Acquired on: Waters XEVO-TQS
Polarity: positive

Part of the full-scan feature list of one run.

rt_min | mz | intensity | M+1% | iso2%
8.11 | 240.202 | 7.3e6 | - | -
8.11 | 239.946 | 7.2e6 | - | -
8.11 | 607.960 | 7.1e6 | - | -
8.11 | 666.784 | 6.6e6 | - | -
8.11 | 445.629 | 6.5e6 | - | -
8.11 | 584.021 | 6.1e6 | - | -
8.11 | 623.259 | 6.1e6 | - | -
8.16 | 150.189 | 2.3e7 | - | -
8.16 | 711.270 | 7.0e6 | - | -
8.16 | 563.986 | 6.9e6 | - | -
8.21 | 628.315 | 8.9e6 | - | -
8.21 | 117.665 | 8.4e6 | - | -
8.21 | 579.092 | 7.9e6 | - | -
8.21 | 666.912 | 7.1e6 | - | -
8.21 | 563.922 | 6.7e6 | - | -
8.21 | 753.642 | 6.1e6 | - | -
8.27 | 578.644 | 9.1e6 | - | -
8.27 | 564.242 | 7.8e6 | - | -
8.32 | 150.445 | 9.0e6 | - | -
8.32 | 518.090 | 6.8e6 | - | -
8.37 | 518.346 | 7.2e6 | - | -
8.37 | 534.797 | 6.6e6 | - | -
8.37 | 496.134 | 6.0e6 | - | -
8.42 | 490.629 | 8.2e6 | - | -
8.42 | 579.220 | 7.7e6 | - | -
8.42 | 623.067 | 6.4e6 | - | -
8.42 | 564.306 | 6.2e6 | - | -
8.42 | 606.552 | 6.1e6 | - | -
8.42 | 578.900 | 6.1e6 | - | -
8.42 | 496.198 | 6.0e6 | - | -
8.42 | 798.831 | 6.0e6 | - | -
8.42 | 520.138 | 6.0e6 | - | -
8.48 | 150.060 | 2.0e7 | - | -
8.48 | 149.932 | 1.8e7 | - | -
8.48 | 622.746 | 8.1e6 | - | -
8.48 | 754.730 | 7.3e6 | - | -
8.48 | 534.733 | 6.7e6 | - | -
8.48 | 474.242 | 6.4e6 | - | -
8.53 | 149.676 | 1.2e7 | - | -
8.53 | 534.861 | 6.5e6 | - | -
8.58 | 667.104 | 7.1e6 | - | -
8.63 | 578.964 | 6.7e6 | - | -
8.63 | 489.605 | 6.2e6 | - | -
8.63 | 496.390 | 6.0e6 | - | -
8.69 | 150.253 | 2.0e7 | - | -
8.69 | 149.868 | 2.0e7 | - | -
8.69 | 150.381 | 1.4e7 | - | -
8.69 | 584.533 | 7.2e6 | - | -
8.69 | 518.922 | 6.2e6 | - | -
8.74 | 754.666 | 7.1e6 | - | -
8.74 | 518.154 | 6.1e6 | - | -
8.79 | 562.065 | 7.6e6 | - | -
8.85 | 150.317 | 1.9e7 | - | -
8.85 | 149.804 | 1.8e7 | - | -
8.85 | 753.642 | 6.6e6 | - | -
8.90 | 149.996 | 2.1e7 | - | -
8.90 | 118.433 | 8.4e6 | - | -
8.95 | 606.040 | 6.3e6 | - | -
9.00 | 150.125 | 2.3e7 | - | -
9.00 | 490.693 | 6.3e6 | - | -
9.06 | 149.740 | 1.5e7 | - | -
9.21 | 562.065 | 6.1e6 | - | -
9.27 | 584.149 | 7.7e6 | - | -
9.27 | 609.881 | 7.6e6 | - | -
9.27 | 609.817 | 6.9e6 | - | -
9.32 | 683.810 | 2.6e7 | - | -
9.32 | 684.002 | 2.6e7 | - | -
9.32 | 683.874 | 2.5e7 | - | -
9.32 | 684.066 | 2.3e7 | - | -
9.32 | 683.938 | 2.3e7 | - | -
9.32 | 683.618 | 2.2e7 | - | -
9.32 | 683.682 | 2.2e7 | - | -
9.32 | 684.130 | 2.1e7 | - | -
9.32 | 684.322 | 2.1e7 | - | -
9.32 | 683.746 | 2.1e7 | - | -
9.32 | 684.258 | 2.0e7 | - | -
9.32 | 684.514 | 2.0e7 | - | -
9.32 | 685.027 | 1.9e7 | - | -
9.32 | 683.554 | 1.9e7 | - | -
9.32 | 684.450 | 1.9e7 | - | -
9.32 | 684.579 | 1.9e7 | - | -
9.32 | 684.963 | 1.9e7 | - | -
9.32 | 684.387 | 1.8e7 | - | -
9.32 | 685.091 | 1.8e7 | - | -
9.32 | 685.155 | 1.8e7 | - | -
9.32 | 684.771 | 1.7e7 | - | -
9.32 | 684.643 | 1.7e7 | - | -
9.32 | 683.490 | 1.6e7 | - | -
9.32 | 684.706 | 1.6e7 | - | -
9.32 | 685.859 | 1.6e7 | - | -
9.32 | 684.899 | 1.5e7 | - | -
9.32 | 685.923 | 1.5e7 | - | -
9.32 | 684.835 | 1.5e7 | - | -
9.32 | 685.411 | 1.4e7 | - | -
9.32 | 685.603 | 1.4e7 | - | -
9.32 | 685.347 | 1.4e7 | - | -
9.32 | 685.219 | 1.3e7 | - | -
9.32 | 685.283 | 1.3e7 | - | -
9.32 | 685.475 | 1.2e7 | - | -
9.32 | 686.051 | 1.2e7 | - | -
